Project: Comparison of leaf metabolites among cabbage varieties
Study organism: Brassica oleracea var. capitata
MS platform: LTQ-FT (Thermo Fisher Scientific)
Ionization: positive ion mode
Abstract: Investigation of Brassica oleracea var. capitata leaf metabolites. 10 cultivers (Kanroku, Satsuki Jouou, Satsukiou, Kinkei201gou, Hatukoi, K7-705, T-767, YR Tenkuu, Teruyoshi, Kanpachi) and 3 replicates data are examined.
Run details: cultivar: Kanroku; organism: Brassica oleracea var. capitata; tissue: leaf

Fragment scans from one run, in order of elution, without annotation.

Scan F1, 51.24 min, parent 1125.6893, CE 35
864.6123 <16>
865.5746 <11>
899.5472 <20>
949.7332 <10>
994.8085 <16>
995.6755 <74>
996.7200 <44>
1038.7078 <26>
1039.6713 <31>
1062.7214 <17>
1065.9640 <165>
1066.6659 <1000>
1067.6543 <640>
1096.6188 <34>
1097.6750 <27>
1106.6501 <269>
1107.7548 <178>

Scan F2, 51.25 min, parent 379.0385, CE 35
310.0775 <431>
310.9503 <1000>

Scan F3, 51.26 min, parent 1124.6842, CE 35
863.4877 <22>
864.5669 <22>
898.5195 <14>
899.7178 <18>
949.6342 <10>
994.5051 <39>
995.6669 <65>
1037.6357 <28>
1038.6591 <47>
1062.6624 <18>
1065.6068 <613>
1066.6200 <1000>
1067.6404 <11>
1095.7878 <28>
1096.8191 <27>
1105.6342 <137>
1106.6353 <271>

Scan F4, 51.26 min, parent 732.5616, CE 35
280.0660 <15>
534.4995 <16>
552.5758 <112>
570.3269 <1000>
571.0959 <11>
611.5657 <12>
619.8339 <26>
620.4970 <96>
714.4435 <36>

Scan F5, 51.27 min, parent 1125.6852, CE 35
864.5073 <22>
865.5872 <12>
899.6770 <18>
949.6857 <12>
995.5940 <59>
996.6096 <38>
1038.6548 <32>
1039.6672 <25>
1062.7909 <13>
1066.5908 <1000>
1067.6367 <568>
1096.7006 <36>
1097.7457 <22>
1106.6783 <222>
1107.7526 <159>

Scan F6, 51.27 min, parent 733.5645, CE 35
535.4407 <36>
553.3694 <115>
558.7554 <29>
561.3915 <42>
570.6043 <441>
571.3939 <1000>
598.7676 <39>
612.1694 <55>
620.8615 <32>
621.5867 <92>
622.8471 <35>
631.9279 <26>
635.3513 <133>
658.9498 <28>
674.6151 <26>
698.4734 <27>
705.5006 <30>
715.4858 <103>

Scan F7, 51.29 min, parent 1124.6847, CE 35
863.4382 <23>
864.4602 <20>
898.6631 <12>
899.4974 <14>
948.7615 <11>
949.7544 <12>
994.5952 <53>
995.5789 <57>
1037.6753 <30>
1038.7083 <32>
1062.6863 <12>
1065.6240 <806>
1066.6252 <1000>
1067.5820 <16>
1095.6191 <33>
1096.5552 <34>
1105.6326 <185>
1106.6184 <253>

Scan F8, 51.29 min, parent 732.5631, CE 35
453.2292 <15>
534.4053 <22>
552.5270 <115>
570.4229 <1000>
619.4658 <31>
620.5256 <65>
714.6213 <16>

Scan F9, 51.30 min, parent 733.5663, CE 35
435.4653 <39>
451.3004 <55>
535.5246 <33>
544.3498 <26>
552.5700 <32>
553.3824 <47>
570.6246 <498>
571.5069 <1000>
593.4813 <33>
599.5862 <33>
600.5602 <49>
601.5899 <21>
612.5097 <25>
621.4133 <221>
635.5072 <43>
687.9648 <24>
715.8219 <80>
716.7343 <52>

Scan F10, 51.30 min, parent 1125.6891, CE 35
864.4283 <28>
865.5242 <20>
899.6663 <15>
950.6667 <11>
994.8391 <12>
995.6843 <68>
996.6516 <72>
1038.7026 <39>
1039.6118 <39>
1062.7507 <13>
1063.7062 <12>
1066.6328 <950>
1067.6484 <1000>
1096.6746 <30>
1097.7402 <43>
1106.0865 <16>
1106.7163 <187>
1107.6768 <265>

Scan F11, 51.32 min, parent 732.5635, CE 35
534.2767 <15>
552.5042 <86>
570.4563 <1000>
619.2949 <25>
620.4973 <94>
714.2209 <10>
715.1463 <13>

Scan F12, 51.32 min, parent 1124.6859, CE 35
863.5012 <30>
864.5664 <24>
898.6063 <17>
899.6295 <12>
948.7404 <14>
994.6401 <78>
995.7200 <65>
1037.7008 <33>
1038.6147 <37>
1061.6110 <12>
1062.7440 <15>
1065.7129 <1000>
1066.6465 <971>
1095.5688 <34>
1096.6469 <35>
1105.6748 <230>
1106.6653 <249>

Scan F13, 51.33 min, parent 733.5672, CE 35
329.7897 <19>
409.4253 <22>
433.4478 <19>
483.7538 <24>
521.4813 <45>
552.6551 <57>
553.5059 <90>
570.4882 <325>
571.3355 <1000>
587.3961 <37>
605.2137 <20>
619.5657 <27>
621.3841 <154>
622.0909 <38>
658.8104 <28>
684.6056 <25>
687.5922 <25>
716.1820 <123>

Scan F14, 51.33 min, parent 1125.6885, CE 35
864.4949 <25>
865.5861 <16>
882.5966 <13>
899.1787 <11>
900.7360 <12>
995.0051 <22>
995.6533 <62>
996.7117 <88>
1038.5543 <31>
1039.6316 <40>
1063.6082 <17>
1066.1437 <204>
1066.9189 <1000>
1067.7188 <956>
1096.7596 <44>
1097.7195 <40>
1106.6704 <206>
1107.6931 <310>

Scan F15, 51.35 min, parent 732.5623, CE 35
534.4379 <13>
552.5521 <113>
570.3408 <1000>
619.3641 <28>
620.4794 <74>
714.3527 <43>
715.1551 <15>

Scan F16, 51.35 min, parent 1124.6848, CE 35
863.4674 <22>
864.5994 <18>
898.5516 <17>
899.5604 <18>
948.6930 <12>
949.7281 <12>
994.5796 <75>
995.6052 <64>
1037.7068 <38>
1038.6224 <37>
1061.8242 <16>
1062.8005 <16>
1065.6504 <1000>
1066.6523 <924>
1095.6771 <36>
1096.6892 <39>
1105.6683 <236>
1106.6635 <233>

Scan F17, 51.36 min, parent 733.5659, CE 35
263.0632 <27>
280.3156 <22>
453.1517 <19>
522.4858 <19>
553.5474 <92>
570.5392 <155>
571.5191 <1000>
593.2264 <28>
597.3809 <34>
610.2122 <19>
612.1951 <36>
620.6655 <24>
621.5135 <104>
622.6304 <23>
635.4229 <41>
642.6006 <27>
715.1876 <51>
716.1368 <30>

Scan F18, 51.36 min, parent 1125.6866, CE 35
863.5945 <10>
864.5892 <28>
899.5106 <17>
950.5912 <12>
994.6841 <14>
995.6305 <74>
996.7322 <62>
1038.7461 <39>
1039.6819 <36>
1062.6985 <15>
1063.6770 <12>
1066.0698 <212>
1066.7166 <1000>
1067.6438 <792>
1096.6448 <41>
1097.6196 <29>
1106.6526 <261>
1107.6512 <211>

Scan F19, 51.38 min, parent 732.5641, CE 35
552.6069 <114>
570.3341 <1000>
619.7319 <21>
620.4298 <70>
714.4562 <23>

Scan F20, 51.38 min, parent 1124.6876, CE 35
863.5000 <29>
864.5574 <21>
881.6722 <14>
898.5034 <23>
899.6475 <15>
948.7006 <14>
994.6200 <79>
995.6477 <75>
1037.6754 <31>
1038.6639 <35>
1061.7646 <13>
1062.7622 <24>
1065.7002 <1000>
1066.6327 <996>
1095.6360 <43>
1096.7098 <39>
1105.6617 <220>
1106.6687 <239>

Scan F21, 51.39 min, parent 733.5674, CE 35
371.9329 <16>
453.2849 <37>
492.2673 <18>
519.6698 <29>
529.4532 <19>
552.7816 <69>
553.4520 <145>
562.2231 <20>
570.4742 <282>
571.3870 <1000>
612.2524 <27>
619.5840 <23>
621.5075 <152>
653.4434 <20>
687.4299 <45>
715.4592 <79>
716.2116 <16>
724.7668 <22>

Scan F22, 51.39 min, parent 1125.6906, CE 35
864.5696 <22>
865.5259 <10>
899.5918 <16>
994.7603 <13>
995.6106 <67>
996.6317 <41>
1038.7156 <31>
1039.7874 <22>
1062.7279 <14>
1063.8215 <12>
1066.5825 <1000>
1067.6438 <698>
1096.6089 <36>
1097.6903 <28>
1106.6432 <232>
1107.6785 <179>

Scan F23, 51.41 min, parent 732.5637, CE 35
534.5112 <24>
552.5629 <106>
569.8511 <57>
570.4728 <1000>
619.4820 <33>
620.3853 <86>
714.3568 <29>

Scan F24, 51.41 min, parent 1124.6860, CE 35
863.4910 <22>
864.5178 <20>
898.5125 <23>
899.6284 <13>
948.5951 <14>
994.6702 <61>
995.6372 <66>
1037.6569 <30>
1038.6910 <36>
1061.7238 <14>
1062.6924 <14>
1065.6548 <935>
1066.6367 <1000>
1095.5763 <35>
1096.7024 <35>
1105.6770 <229>
1106.6499 <250>

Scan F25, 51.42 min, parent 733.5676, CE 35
231.1621 <17>
273.2010 <21>
345.8883 <17>
420.8994 <24>
521.1892 <24>
553.4428 <186>
565.7239 <32>
570.5126 <241>
571.4744 <1000>
587.7891 <25>
611.8876 <39>
621.5474 <96>
622.2711 <32>
630.7653 <19>
673.0212 <19>
702.4197 <29>
705.9864 <33>
715.4602 <82>

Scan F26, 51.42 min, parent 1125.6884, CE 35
864.3862 <20>
865.4225 <13>
899.5911 <12>
994.8452 <12>
995.6837 <60>
996.7258 <32>
1038.8096 <33>
1039.8392 <15>
1062.7163 <13>
1066.6427 <1000>
1067.6290 <606>
1096.7153 <33>
1097.6992 <18>
1106.6445 <215>
1107.6758 <141>

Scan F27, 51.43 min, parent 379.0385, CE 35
310.1503 <410>
310.9905 <1000>

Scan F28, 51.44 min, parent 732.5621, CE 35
552.4225 <92>
570.3361 <1000>
619.6592 <19>
620.5084 <56>
714.6390 <20>

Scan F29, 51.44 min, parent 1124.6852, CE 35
863.5138 <26>
864.5912 <24>
881.5048 <13>
898.5502 <20>
899.4590 <17>
948.6409 <14>
994.5692 <77>
995.6147 <65>
1037.6914 <31>
1038.6483 <46>
1062.7332 <16>
1065.6782 <1000>
1066.6760 <974>
1067.6008 <10>
1095.6216 <31>
1096.7385 <39>
1105.6675 <223>
1106.6765 <246>

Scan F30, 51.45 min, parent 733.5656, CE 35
309.0832 <23>
466.9149 <39>
508.5087 <22>
521.5188 <66>
551.1970 <22>
552.3672 <19>
553.3780 <66>
561.4540 <20>
570.3138 <119>
571.3487 <1000>
593.3943 <21>
595.0734 <33>
603.4004 <30>
621.3959 <105>
622.4282 <33>
634.4664 <20>
715.5193 <48>
716.4012 <50>

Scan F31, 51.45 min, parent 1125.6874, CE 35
864.6230 <17>
865.4823 <19>
883.4309 <12>
899.5496 <18>
995.5594 <32>
996.7047 <58>
1038.6149 <23>
1039.7104 <35>
1063.6609 <15>
1065.8340 <68>
1066.6521 <555>
1067.6385 <1000>
1096.7209 <19>
1097.6848 <45>
1106.7185 <114>
1107.7498 <284>

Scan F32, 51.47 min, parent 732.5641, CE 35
552.5750 <93>
570.3699 <1000>
619.3979 <30>
620.4062 <31>

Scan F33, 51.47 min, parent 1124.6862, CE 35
863.5560 <28>
864.6027 <12>
898.5662 <15>
899.6099 <10>
948.7391 <12>
994.6085 <68>
995.5994 <54>
1037.6976 <35>
1038.7517 <35>
1061.6340 <13>
1062.7815 <12>
1065.6934 <1000>
1066.6594 <822>
1095.6105 <41>
1096.6409 <29>
1105.6364 <242>
1106.6487 <187>

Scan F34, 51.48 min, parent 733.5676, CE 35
272.2808 <15>
303.2161 <16>
447.9409 <15>
450.2288 <15>
453.3961 <33>
552.9651 <72>
553.7095 <59>
570.5847 <123>
571.4346 <1000>
610.5417 <15>
612.4405 <40>
613.0414 <16>
620.5597 <22>
621.3848 <86>
673.5544 <19>
715.0275 <34>
715.6353 <33>
716.7665 <18>

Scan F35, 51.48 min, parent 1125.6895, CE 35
864.6172 <24>
865.5111 <15>
899.5549 <22>
900.5890 <15>
949.6545 <11>
995.5549 <82>
996.7078 <66>
1038.1370 <11>
1038.8823 <37>
1039.7255 <29>
1062.6400 <16>
1063.8042 <15>
1066.6161 <1000>
1067.6714 <942>
1096.7092 <40>
1097.7849 <46>
1106.6423 <219>
1107.6851 <254>

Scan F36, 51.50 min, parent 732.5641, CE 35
552.5515 <77>
570.3499 <1000>
619.3597 <22>
620.5041 <92>
714.4028 <15>

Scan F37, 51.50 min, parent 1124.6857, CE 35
863.5819 <24>
864.5466 <22>
881.6940 <11>
898.5599 <25>
966.5645 <11>
994.5917 <71>
995.6626 <84>
1037.5972 <37>
1038.6666 <36>
1062.7156 <21>
1065.6752 <959>
1066.6565 <1000>
1095.6592 <29>
1096.7771 <36>
1105.6687 <233>
1106.6798 <271>

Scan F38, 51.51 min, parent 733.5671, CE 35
337.3848 <50>
435.2693 <44>
453.4657 <106>
472.3632 <54>
478.7611 <84>
535.0966 <59>
547.2674 <71>
552.5793 <68>
553.4307 <201>
570.5683 <375>
571.4702 <1000>
599.4147 <63>
612.3549 <157>
621.4370 <318>
622.3353 <134>
623.2834 <80>
687.5701 <48>
715.4631 <152>

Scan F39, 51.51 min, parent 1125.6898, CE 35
864.5867 <23>
865.6349 <12>
899.6335 <14>
900.6642 <11>
949.6357 <12>
994.8281 <19>
995.6733 <62>
996.6222 <46>
1038.7349 <33>
1039.6797 <21>
1062.6512 <17>
1063.7832 <13>
1066.6089 <1000>
1067.6575 <729>
1096.5892 <31>
1097.6646 <29>
1106.6096 <228>
1107.6534 <188>

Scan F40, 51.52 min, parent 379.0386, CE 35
309.9519 <305>
310.9459 <1000>

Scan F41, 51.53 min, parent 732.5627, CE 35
521.3583 <11>
534.4180 <16>
552.3348 <83>
570.3611 <1000>
571.4090 <14>
598.5561 <20>
601.8205 <12>
619.9559 <43>
620.5646 <67>
714.4260 <34>

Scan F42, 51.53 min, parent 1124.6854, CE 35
863.5647 <25>
864.5697 <18>
898.5564 <19>
948.6124 <12>
949.6469 <13>
994.5698 <76>
995.6729 <62>
1037.7136 <33>
1038.6531 <45>
1061.6472 <16>
1062.7997 <17>
1065.7117 <952>
1066.6489 <1000>
1067.6162 <12>
1095.6392 <30>
1096.7343 <29>
1105.6561 <200>
1106.6464 <250>

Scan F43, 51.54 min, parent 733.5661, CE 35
242.1885 <28>
309.2579 <40>
410.4593 <22>
521.4197 <50>
534.9987 <29>
553.4125 <82>
555.9672 <24>
570.3559 <160>
571.3884 <1000>
572.3266 <15>
599.6916 <14>
612.3193 <14>
621.3506 <174>
622.4018 <47>
624.2578 <18>
635.4885 <46>
653.5881 <20>
715.4473 <37>

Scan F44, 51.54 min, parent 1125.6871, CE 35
864.5327 <23>
865.5016 <16>
899.6151 <12>
994.9169 <14>
995.6377 <61>
996.6399 <46>
1038.6658 <27>
1039.6804 <28>
1062.8489 <14>
1066.6161 <1000>
1067.6227 <715>
1096.7395 <32>
1097.7927 <30>
1106.6433 <223>
1107.6833 <214>

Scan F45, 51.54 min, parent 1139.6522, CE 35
914.5027 <13>
1010.7262 <43>
1053.7781 <27>
1081.5804 <1000>
1082.4823 <19>
1111.5940 <30>
1121.6047 <410>
1122.4363 <10>

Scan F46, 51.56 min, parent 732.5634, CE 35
410.9256 <10>
552.4445 <97>
570.4166 <1000>
598.5673 <16>
620.5170 <94>
704.2755 <12>
714.3785 <34>

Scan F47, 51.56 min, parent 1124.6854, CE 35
863.5717 <25>
864.6636 <15>
898.5275 <26>
899.4619 <11>
949.7416 <11>
994.6239 <83>
995.5868 <63>
1037.6418 <30>
1038.5967 <38>
1061.6537 <13>
1062.6659 <17>
1065.6265 <878>
1066.6321 <1000>
1095.6091 <32>
1096.7758 <34>
1105.6874 <214>
1106.6655 <252>

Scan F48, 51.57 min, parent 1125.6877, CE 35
863.7581 <10>
864.5027 <21>
899.6783 <12>
994.7583 <17>
995.6559 <73>
996.6230 <37>
1038.6748 <37>
1039.6184 <26>
1062.7594 <11>
1065.8872 <79>
1066.7072 <1000>
1067.6343 <607>
1096.6538 <34>
1097.7966 <22>
1106.6584 <248>
1107.7351 <176>

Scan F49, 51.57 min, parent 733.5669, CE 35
281.2858 <26>
360.3961 <23>
477.4259 <55>
512.5394 <23>
521.5068 <58>
535.3295 <26>
544.4022 <38>
553.4553 <104>
570.4308 <247>
571.4927 <1000>
592.5640 <21>
612.0605 <35>
619.2365 <26>
620.6703 <42>
621.4861 <107>
645.4525 <22>
715.4722 <30>
716.3246 <37>

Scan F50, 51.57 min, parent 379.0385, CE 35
310.0005 <289>
310.9559 <1000>

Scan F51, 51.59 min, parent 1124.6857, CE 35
863.4733 <22>
864.5833 <20>
898.6500 <16>
899.7079 <15>
948.7365 <11>
994.5769 <70>
995.5801 <75>
1037.6904 <37>
1038.7742 <43>
1061.6692 <13>
1062.6942 <13>
1065.6611 <1000>
1066.6240 <996>
1067.4858 <12>
1095.6075 <40>
1096.6975 <33>
1105.6868 <250>
1106.6604 <272>

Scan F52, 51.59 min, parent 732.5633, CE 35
280.3153 <17>
552.4324 <84>
570.4120 <1000>
598.5685 <17>
611.4888 <12>
620.3923 <125>
696.3531 <11>
715.4506 <16>

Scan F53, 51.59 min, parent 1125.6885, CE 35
864.6003 <21>
899.5920 <12>
950.7313 <10>
995.6995 <68>
996.6531 <34>
1038.7002 <30>
1039.6182 <26>
1062.7057 <12>
1066.6266 <1000>
1067.6307 <580>
1096.7288 <32>
1097.7236 <23>
1106.6790 <242>
1107.6930 <137>

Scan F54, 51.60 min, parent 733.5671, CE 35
237.9132 <20>
401.2114 <26>
519.5197 <36>
521.1702 <52>
553.5157 <83>
564.3704 <24>
570.3593 <110>
571.4177 <1000>
603.1895 <24>
620.4271 <24>
621.4805 <172>
630.0208 <32>
645.5027 <25>
647.5422 <22>
654.1890 <34>
689.6432 <34>
691.4596 <37>
715.4203 <124>

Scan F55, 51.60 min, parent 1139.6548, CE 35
914.5411 <16>
1010.6090 <53>
1053.6121 <25>
1081.6052 <1000>
1082.6520 <13>
1111.7214 <35>
1121.6471 <380>

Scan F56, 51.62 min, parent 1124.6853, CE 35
863.4453 <15>
864.5820 <16>
898.4858 <13>
899.5784 <14>
994.5231 <46>
995.5869 <70>
1022.3120 <11>
1037.7567 <18>
1038.7202 <34>
1062.6407 <15>
1065.6611 <539>
1066.6418 <1000>
1067.6943 <14>
1095.6489 <25>
1096.7393 <39>
1105.6863 <126>
1106.6838 <248>

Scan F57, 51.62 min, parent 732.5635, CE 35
317.0210 <14>
411.0321 <11>
521.3960 <17>
534.5325 <42>
546.8153 <14>
552.4595 <126>
570.4261 <1000>
620.5312 <166>
683.2386 <11>
714.4796 <25>
715.4224 <24>

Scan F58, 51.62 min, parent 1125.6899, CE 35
864.5836 <19>
899.6196 <15>
949.5477 <13>
995.5100 <82>
996.5947 <30>
1038.6769 <31>
1039.7065 <19>
1062.8052 <16>
1066.0690 <163>
1066.7240 <1000>
1067.6597 <451>
1096.5787 <37>
1097.6567 <16>
1106.6675 <265>
1107.6683 <116>

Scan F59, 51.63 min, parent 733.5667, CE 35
314.0893 <81>
443.2880 <40>
455.5010 <38>
462.7014 <37>
521.4997 <128>
548.2686 <36>
553.3987 <192>
570.3322 <244>
571.4007 <1000>
593.9934 <54>
599.5627 <67>
612.1752 <80>
619.6558 <87>
621.5624 <280>
635.4313 <124>
712.0065 <38>
715.2985 <144>
716.1845 <44>

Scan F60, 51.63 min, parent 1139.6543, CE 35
914.5521 <11>
1010.5117 <42>
1053.5568 <33>
1081.5720 <1000>
1082.6069 <12>
1111.7826 <22>
1121.6219 <350>

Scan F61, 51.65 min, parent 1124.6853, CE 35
863.5743 <29>
864.5337 <21>
898.5223 <15>
899.5879 <13>
949.6008 <12>
994.5609 <78>
995.6528 <65>
1037.6550 <32>
1038.6565 <45>
1061.6412 <13>
1062.6017 <12>
1065.6370 <1000>
1066.6653 <932>
1067.6089 <20>
1095.5981 <36>
1096.6025 <36>
1105.6202 <240>
1106.6315 <238>

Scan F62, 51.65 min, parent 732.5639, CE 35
279.9665 <14>
519.6893 <13>
534.2935 <12>
552.6058 <151>
570.3748 <1000>
571.1077 <21>
583.1428 <11>
593.5499 <12>
598.4142 <10>
611.1647 <21>
619.6298 <15>
620.5241 <214>
672.2401 <11>
701.5267 <11>
714.5103 <35>
715.3333 <18>

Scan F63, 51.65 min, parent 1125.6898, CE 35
864.5234 <17>
865.5201 <10>
899.6483 <11>
949.6198 <10>
994.6510 <10>
995.6228 <73>
996.5957 <52>
1038.6411 <32>
1039.6327 <29>
1062.7393 <15>
1063.7817 <16>
1066.5637 <1000>
1067.6182 <899>
1096.6646 <37>
1097.7131 <27>
1106.6223 <231>
1107.6583 <248>

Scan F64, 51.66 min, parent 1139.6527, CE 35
914.7584 <11>
1010.5410 <39>
1053.6053 <29>
1081.6022 <1000>
1082.5414 <12>
1111.5641 <29>
1121.6635 <345>

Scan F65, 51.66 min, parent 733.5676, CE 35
453.3170 <109>
483.3485 <57>
505.8407 <38>
507.8598 <40>
521.3146 <355>
552.7068 <80>
553.5422 <152>
570.4256 <158>
571.3806 <1000>
621.5197 <377>
635.6121 <45>
653.3924 <115>
654.5005 <36>
674.6504 <66>
692.3751 <49>
702.1772 <68>
715.0770 <122>
716.4179 <182>

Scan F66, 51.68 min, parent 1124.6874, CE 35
863.5684 <23>
864.5741 <17>
898.5532 <19>
899.5878 <13>
948.5770 <10>
949.6005 <12>
994.6372 <77>
995.6475 <68>
1037.6962 <30>
1038.6732 <39>
1062.7367 <13>
1065.7012 <1000>
1066.6320 <998>
1067.6252 <12>
1095.6826 <36>
1096.6685 <42>
1105.6812 <226>
1106.6692 <243>

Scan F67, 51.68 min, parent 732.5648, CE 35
280.3102 <12>
371.7846 <19>
453.0457 <19>
481.3918 <12>
500.2908 <11>
521.4246 <13>
534.3181 <38>
552.3968 <54>
570.4396 <1000>
589.6876 <13>
598.4849 <14>
603.7344 <14>
612.2775 <12>
618.5717 <41>
620.4432 <269>
677.4197 <11>
714.6474 <57>
715.5426 <13>

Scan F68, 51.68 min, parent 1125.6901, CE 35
864.4911 <22>
899.5850 <15>
949.6439 <11>
995.5320 <74>
996.6809 <41>
1038.7817 <31>
1039.7048 <21>
1062.5957 <16>
1066.5967 <1000>
1067.6394 <623>
1096.6649 <35>
1097.6802 <26>
1106.6052 <230>
1107.6428 <189>

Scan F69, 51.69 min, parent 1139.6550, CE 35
879.3739 <10>
914.4742 <16>
1010.5278 <41>
1053.6989 <30>
1081.5946 <1000>
1082.5857 <13>
1111.7366 <24>
1121.6259 <430>

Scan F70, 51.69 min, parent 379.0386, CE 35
309.9928 <317>
310.9898 <1000>

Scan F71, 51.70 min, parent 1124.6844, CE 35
863.5225 <27>
864.5204 <24>
882.4933 <14>
898.4783 <15>
899.5128 <15>
949.7057 <21>
994.6350 <75>
995.7017 <72>
1037.6418 <36>
1038.6752 <42>
1062.7213 <20>
1065.6665 <914>
1066.6490 <1000>
1067.6869 <16>
1095.6251 <29>
1096.5664 <37>
1105.6371 <203>
1106.6227 <281>

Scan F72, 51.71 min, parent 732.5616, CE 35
451.9285 <17>
453.1054 <13>
487.2460 <12>
507.5938 <37>
508.7380 <16>
525.6441 <41>
552.5407 <97>
570.3927 <1000>
591.2600 <15>
598.4752 <30>
620.3649 <342>
626.1417 <14>
641.4280 <13>
644.3594 <19>
668.6730 <13>
678.3996 <13>
687.3961 <12>
714.9784 <91>

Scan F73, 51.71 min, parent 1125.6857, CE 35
864.5365 <23>
865.5430 <10>
899.6281 <12>
949.6494 <10>
994.5913 <11>
995.6271 <70>
996.6799 <35>
1038.6367 <31>
1039.6232 <29>
1062.7340 <14>
1063.7629 <14>
1066.6517 <1000>
1067.6096 <604>
1096.7373 <42>
1097.7661 <25>
1106.6699 <231>
1107.6753 <165>

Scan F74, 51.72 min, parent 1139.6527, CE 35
914.6221 <12>
1010.5693 <54>
1053.5513 <40>
1081.5601 <1000>
1082.5870 <11>
1111.6843 <30>
1121.6128 <384>
